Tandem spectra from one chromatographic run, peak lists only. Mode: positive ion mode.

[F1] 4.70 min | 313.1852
strong (>30%): 280.265
medium (5-30%): 313.183 149.059 250.250 298.273 241.200 105.032 93.054 277.210 209.150 273.135 169.120 233.072 259.115 289.277 297.133 139.074 192.102 259.089
weak (<5%): 137.060 161.091 197.196 214.223 311.167 248.242 263.232 311.216 262.265

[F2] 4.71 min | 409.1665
strong (>30%): 409.164
medium (5-30%): 266.223 169.011 339.215 147.121 105.070 191.145 375.267 161.096 189.100 233.072 277.204 281.141 370.211

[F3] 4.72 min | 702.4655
strong (>30%): 316.285
medium (5-30%): 280.262 317.288 298.273 281.261 250.253 251.255
weak (<5%): 411.166 262.250 278.250 299.284 702.466 409.163 347.189 318.377 688.903 125.057 318.284 453.249 169.017 197.193 221.128 95.085 279.252 443.261 472.138 579.306 604.500

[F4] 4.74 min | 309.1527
strong (>30%): 309.149
medium (5-30%): 147.084 255.100 235.077 267.101 179.082 119.046 137.060 162.068 107.047 207.080 183.082 249.126 185.094 250.127 163.078 191.107 147.045 186.099 161.064 277.124 127.057 134.072 307.187 128.062 171.077 165.065 207.136

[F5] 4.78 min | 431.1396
strong (>30%): 287.056 357.060 401.084 343.044
medium (5-30%): 358.061 341.067 329.067 257.045 371.043 284.066 288.059 301.070 355.042 330.073 353.030 245.138 416.115 355.082 218.061 297.036 207.082 402.093 429.265 339.047 258.051 325.030 328.050 223.039

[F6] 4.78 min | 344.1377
strong (>30%): 251.080 155.070 163.071 105.032 164.080 145.020 240.233 291.076 252.084 111.048
medium (5-30%): 273.059 133.042 341.335 123.016 169.019 185.016 207.058 91.055 227.227 309.202 261.100 341.177 109.100 119.000 127.082 299.069 325.013 173.065

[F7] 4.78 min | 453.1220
strong (>30%): 423.067 175.135 237.127 363.657 156.000 437.083 398.183 439.110 166.160 178.054 234.163 349.274 369.252 427.078 451.205 138.062 167.091 348.272 372.142 384.968 433.268 451.267 438.077

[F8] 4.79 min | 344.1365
strong (>30%): 163.075 240.234 155.072 167.037
medium (5-30%): 164.081 156.074 273.063 291.202 179.106 335.177 227.203 273.223 310.214 157.104 220.136 333.146 337.146 156.109 169.063 200.855 282.077 309.226 326.255 105.033 129.059 139.116 150.065 255.054

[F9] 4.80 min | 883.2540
strong (>30%): 455.131 425.083
medium (5-30%): 453.115 423.070 454.118 424.070 456.130 440.110 505.268
weak (<5%): 426.083 449.254 451.273 471.119 391.157 397.095 883.247 136.121 253.156 279.157 409.156 144.091 409.079 454.062 455.432 805.753 305.137 415.182 427.091

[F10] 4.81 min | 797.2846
strong (>30%): 365.136 455.128
medium (5-30%): 456.132 366.148 456.146 425.088 288.289 343.215 795.422 631.504 265.154 431.775 549.327 758.104 208.130 472.522 220.009 381.070 177.111 363.222 522.243 618.017 788.410 371.429 409.280 679.330 141.085 300.153

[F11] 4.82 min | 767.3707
strong (>30%): 335.221 337.106 455.132
medium (5-30%): 336.221 338.104 336.187 395.893 634.405 157.017 369.092 387.193 425.078 168.108 261.174 338.187 456.133 223.063 242.119 317.213 455.087 457.271 229.131 447.204 501.307 145.059 271.124 272.117 339.142

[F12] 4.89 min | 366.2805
strong (>30%): 156.078 320.270
medium (5-30%): 110.070 348.259 286.042 136.930 107.083 243.137 305.283 321.276 345.180 349.181 138.064 153.091 308.033 364.225 93.048 119.063 181.094 202.159 275.103 319.185 363.233 234.102 266.246 243.093

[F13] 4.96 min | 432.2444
strong (>30%): 119.085
medium (5-30%): 415.212 135.079 416.213 281.138 120.088 410.162 107.087 99.043 392.138 417.128 430.280 93.073 393.146 391.959 430.327 131.002 177.092 360.076 376.195 127.108 377.277 390.110 429.239 105.069 174.937 225.137 306.677

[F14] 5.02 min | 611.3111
strong (>30%): 611.303
medium (5-30%): 227.132 365.133 609.319 155.107 309.126 340.161 389.480 503.304 282.052 609.373 168.069 212.079 229.125 309.186 578.301 125.057 125.093 151.115 231.084 265.152 345.196 528.266 574.330 115.073 337.121 343.193 401.200

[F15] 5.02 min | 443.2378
strong (>30%): 415.203 341.164 386.164 312.125 371.135 357.128 327.153 387.167 370.223
medium (5-30%): 142.100 356.147 399.164 214.931 249.186 234.084 359.160 338.297 342.165 191.175 211.110 245.222 313.127 340.315 354.166 388.170 266.295 275.123 211.066

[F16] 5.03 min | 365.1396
strong (>30%): 365.137
medium (5-30%): 348.248 349.253 91.061 244.103 157.122 241.034 260.051 272.849 317.130 227.099 286.086 349.229 363.206 217.132 251.167 304.162 363.246

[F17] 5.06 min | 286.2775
strong (>30%): 268.264
medium (5-30%): 238.253 269.269 250.254 113.134 239.255 284.296 103.076 217.199 117.089 135.116 193.168 251.242 235.208 105.072 117.052 147.118 151.119 231.179
weak (<5%): 153.122 197.188 97.102 125.096 137.129 155.144 125.133 193.204 225.110

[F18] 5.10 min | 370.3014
strong (>30%): 254.248
medium (5-30%): 356.211 368.213 255.249 125.057 130.080 340.729 368.260 120.068 131.084 219.214 340.188
weak (<5%): 93.050 131.946 191.137 239.170 342.214 352.279 137.100 157.035 305.182 347.100 367.205 307.179 109.102 274.023 308.100 313.210

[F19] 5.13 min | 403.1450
strong (>30%): 373.095 135.045 388.114 301.066 259.057 374.093 315.054 343.040 357.056 329.072 401.225 287.052 249.151 301.104 145.064 339.175 277.155 324.121 149.056 235.098 255.067 316.047
medium (5-30%): 201.055 204.081 241.046 269.043 297.030 297.195

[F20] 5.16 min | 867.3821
strong (>30%): 453.168
medium (5-30%): 454.173 455.168 437.194 268.265 453.282
weak (<5%): 451.324 451.261 453.316 456.167 334.093 799.956 235.138 122.102 125.095 656.369 137.060 201.005 237.096 238.942 273.207 434.191 454.791 226.012 393.302 452.331 536.279 290.247

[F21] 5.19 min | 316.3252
strong (>30%): 316.321
medium (5-30%): 105.032 106.088 314.328 117.071 247.006 287.122
weak (<5%): 113.096 136.123 150.062 156.106 268.274 299.179 143.109 178.067 191.060 209.023 228.046 299.210 127.108 149.061

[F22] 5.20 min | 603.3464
strong (>30%): 415.233 227.129 585.328 397.224 567.313
medium (5-30%): 416.238 586.329 125.098 398.224 228.130 568.318 549.303 587.325 153.092 171.102 245.140 550.308 107.085 126.100 417.236 601.370 379.217 551.325
weak (<5%): 389.095 246.147 355.199 252.043 295.124

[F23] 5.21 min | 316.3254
strong (>30%): 316.321
medium (5-30%): 149.060 275.123 292.317 279.104 142.152 170.054 282.138 137.102 278.218 255.139 261.180 161.021 205.030 244.139 280.258 308.120

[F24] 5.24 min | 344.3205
strong (>30%): 308.295 163.076 309.298
medium (5-30%): 326.305 278.285 164.078 344.318 327.293 242.241 174.993 266.220 285.181 152.064 241.238 290.284 342.376 94.064 109.099 236.065 342.240 123.071 132.083 217.149 225.220 226.220 291.128 280.148 293.241

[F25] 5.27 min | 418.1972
strong (>30%): 119.086 120.089
medium (5-30%): 418.192 136.085 107.082 416.155 183.106 371.134 111.044 92.061 91.055 133.065 283.094 89.862 283.134 357.196 388.170 293.133 345.133 398.032 197.047 214.116 223.173 252.065 313.036 374.189 331.220
weak (<5%): 135.078

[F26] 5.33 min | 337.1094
strong (>30%): 337.105
medium (5-30%): 335.217
weak (<5%): 165.090 107.085 256.886 293.150 129.050 230.029 208.842 209.155 239.124 252.201 133.104 137.023 141.033 143.000 212.087 302.219 133.076 189.049 195.098 274.184 282.252 125.093 142.005 279.224 281.177 302.175

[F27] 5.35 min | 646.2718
strong (>30%): 337.105 149.060
medium (5-30%): 315.123 105.034 332.149 150.062
weak (<5%): 316.125 106.036 334.152 151.063 333.147 331.146 402.188 253.127 337.195

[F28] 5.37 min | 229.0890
strong (>30%): 229.086 151.039
medium (5-30%): 152.039 105.033 106.038 197.014 118.005 209.150 109.025 203.975 204.054 141.092 163.943 215.018 108.021 145.930 193.154 139.112
weak (<5%): 181.948

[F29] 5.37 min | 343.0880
strong (>30%): 105.033 149.059 343.085 163.076
medium (5-30%): 283.028 212.987 267.016 120.101 150.982 238.997 215.132 265.012 106.036 150.065 218.990 220.994 132.138 326.211 341.096 163.108 200.993 227.194 287.018 102.093 194.977 311.230 328.211 238.000

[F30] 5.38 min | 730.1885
strong (>30%): 434.077 416.065 149.059
medium (5-30%): 417.071 435.079 197.011 105.032 160.990 353.067 337.104 150.065 199.132 413.266 179.002 215.026 142.998 422.223 525.268 111.082 128.996 193.082 634.354 119.087 159.117 264.076 421.260 482.043 153.125

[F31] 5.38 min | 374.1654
strong (>30%): 149.060
medium (5-30%): 105.034 150.064 269.256
weak (<5%): 255.234 130.084 93.048 123.088 211.037 254.247 268.258 319.176 354.155 117.067 227.128 105.103 106.038 314.184 316.117 165.013 191.180 371.318 372.188 315.121 357.083

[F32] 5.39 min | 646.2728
strong (>30%): 337.105 149.060
medium (5-30%): 315.123 150.061 105.035 332.148
weak (<5%): 316.128 151.065 166.103 333.154 104.923 220.103 548.349 104.966 494.237 109.094 146.098 317.700 588.814 91.053 119.091 145.102 473.331 117.076 335.221 399.040 575.393

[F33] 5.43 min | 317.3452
strong (>30%): 149.059
medium (5-30%): 150.064 105.032 228.034 247.059 111.048 111.119 204.148 163.076 225.093 298.121 115.107 139.149 185.086 311.136 163.142 207.176 243.208 213.128 297.054 315.314
weak (<5%): 135.119 153.088 161.129 199.003 298.309 123.121 141.163

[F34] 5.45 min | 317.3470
strong (>30%): 149.060
medium (5-30%): 150.063 153.128 263.240 105.033 245.218 193.154 183.171 169.129 123.117 253.054 141.961 97.061 163.147 299.248 121.098 137.096 160.048 180.068 184.130 281.246 135.116 233.078 91.053 125.055 141.164 155.082 175.147

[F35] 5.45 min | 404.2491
strong (>30%): 191.107 237.149 135.080
medium (5-30%): 107.049 238.149 136.083 192.110 245.134 371.242 309.137 201.150 382.146 202.148 402.245 262.058 378.216 386.253 402.128
weak (<5%): 195.924 134.035 314.258 375.698 96.056 106.077 239.170 337.201 389.271 105.070

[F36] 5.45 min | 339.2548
strong (>30%): 337.103 339.250
medium (5-30%): 257.029 337.206 241.123 200.121 163.071 97.970 203.172 141.957 177.083 230.108
weak (<5%): 278.135 261.032 327.174 165.978 196.045 238.089 247.125 265.141 129.095 149.134 159.006 237.163 282.138 293.123 121.067 167.009

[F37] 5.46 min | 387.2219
strong (>30%): 191.107 237.147
medium (5-30%): 173.096 192.111 282.279 254.249 385.233 107.049 135.079 238.150 369.204 147.078 117.070
weak (<5%): 131.084 305.155 227.125 316.178 359.669 145.100 160.090 95.048 158.078 193.107 226.129 303.074 357.707 120.057 145.069

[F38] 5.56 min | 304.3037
strong (>30%): 304.300
medium (5-30%): 131.089 259.061 281.157 285.284 113.057 286.190 161.061 302.178 91.055 141.093 212.239

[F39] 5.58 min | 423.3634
strong (>30%): 320.296
medium (5-30%): 321.298
weak (<5%): 421.774 199.171 215.150 179.064 278.991 373.201 98.978 159.122 281.151 421.336 251.176 375.234 107.085 109.102 130.970 137.055 283.174 286.069 351.201 403.365 420.319 305.213 323.374 343.218 131.084 131.973

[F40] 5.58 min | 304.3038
strong (>30%): 304.300
medium (5-30%): 212.238 285.272 133.065 151.075 165.136 265.170 215.173 245.110 245.889 281.197 283.027 112.918
weak (<5%): 136.112

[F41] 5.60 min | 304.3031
strong (>30%): 304.299
medium (5-30%): 212.231 267.158 107.085 239.192 121.100 195.079 91.055 174.906 287.207 289.175 302.178 275.065

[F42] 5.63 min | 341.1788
strong (>30%): 191.106
medium (5-30%): 173.092 192.109 325.145 339.247 163.077 135.079 105.035 145.063 164.079 113.042 133.066 293.212 307.231 279.251 252.097 298.148 321.227 89.042 241.241 105.068 108.052 125.981 131.976 145.014 161.100 174.102 262.967

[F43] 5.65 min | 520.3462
strong (>30%): 520.341
medium (5-30%): 184.074 104.106 502.327 321.170 518.273 508.011
weak (<5%): 293.208 149.022 196.033 498.480 349.415 125.001 144.074 314.840 245.157 250.106 360.246 369.225 395.047 128.063 163.076 173.078 291.186 385.761 112.086 145.100 197.081

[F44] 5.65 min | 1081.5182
strong (>30%): 155.071
medium (5-30%): 217.107 389.184 156.075 111.047 487.168 157.074 218.111 127.078 605.028 922.244 155.110 174.081 263.143 291.122 352.219 376.176 433.198 647.319 173.082 203.068 328.146 966.814 371.157 461.220 199.090 225.078 301.194

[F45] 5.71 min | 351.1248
strong (>30%): 351.122
medium (5-30%): 310.144 139.109 349.224 177.118 233.233 282.142 221.149 330.050 332.225 225.128 233.185 325.174 115.111 181.126 202.018 279.227 291.237 349.174

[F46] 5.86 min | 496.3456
strong (>30%): 496.340 184.074
medium (5-30%): 478.323 458.305 125.002 328.074 326.179 325.817 493.262 316.956 125.113 309.221 387.270 461.270 494.281 91.057 303.181 459.305 104.111 119.089 125.059 223.202 271.170 274.161 374.685 452.154 181.081 227.170

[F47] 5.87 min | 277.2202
strong (>30%): 277.217 195.139 135.117 181.125
medium (5-30%): 121.101 177.129 163.147 175.151 241.198 235.169 149.025 217.199 135.078 95.085 173.130 191.143 149.095 123.118 260.209 213.920 166.996 207.135 105.071 219.208 234.136 125.135 136.126 185.162

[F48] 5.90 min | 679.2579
strong (>30%): 337.104 365.138 366.140
medium (5-30%): 338.106 227.209 335.219 427.128 337.189 471.287 149.102 312.952 335.057 129.064 254.140 492.236 635.151 392.081 115.069 127.077 219.169 293.161 168.005 294.145 317.179 338.191 387.207 548.237 189.086

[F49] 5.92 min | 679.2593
strong (>30%): 365.137 337.104
medium (5-30%): 338.109 366.136 101.059 197.134 227.197 411.205 163.081 518.333 660.552 304.155 351.686 460.285 217.070 413.935 582.271 109.102 159.115 291.189 339.135 341.228 643.420 231.022 160.988 385.253 455.266 677.329

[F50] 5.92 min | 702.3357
strong (>30%): 365.136
medium (5-30%): 163.075 343.153 105.034
weak (<5%): 164.080 344.158 687.518 390.256 658.939 250.946 397.237 700.298 177.109 133.083 263.118 323.177 385.252 547.348 700.459 456.854 627.363 699.334 364.036 463.280 471.097 643.682 149.030 209.155

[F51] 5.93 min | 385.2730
strong (>30%): 196.095 138.087
medium (5-30%): 197.101 115.086 155.114 160.104 205.155 236.099 234.078 332.163 197.013 333.117 235.135 245.904 295.227

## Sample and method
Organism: Homo sapiens
Mass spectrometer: maXis
Study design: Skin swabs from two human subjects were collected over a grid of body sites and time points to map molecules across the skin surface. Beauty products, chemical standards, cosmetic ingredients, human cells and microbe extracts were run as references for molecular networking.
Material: skin swab
Dataset: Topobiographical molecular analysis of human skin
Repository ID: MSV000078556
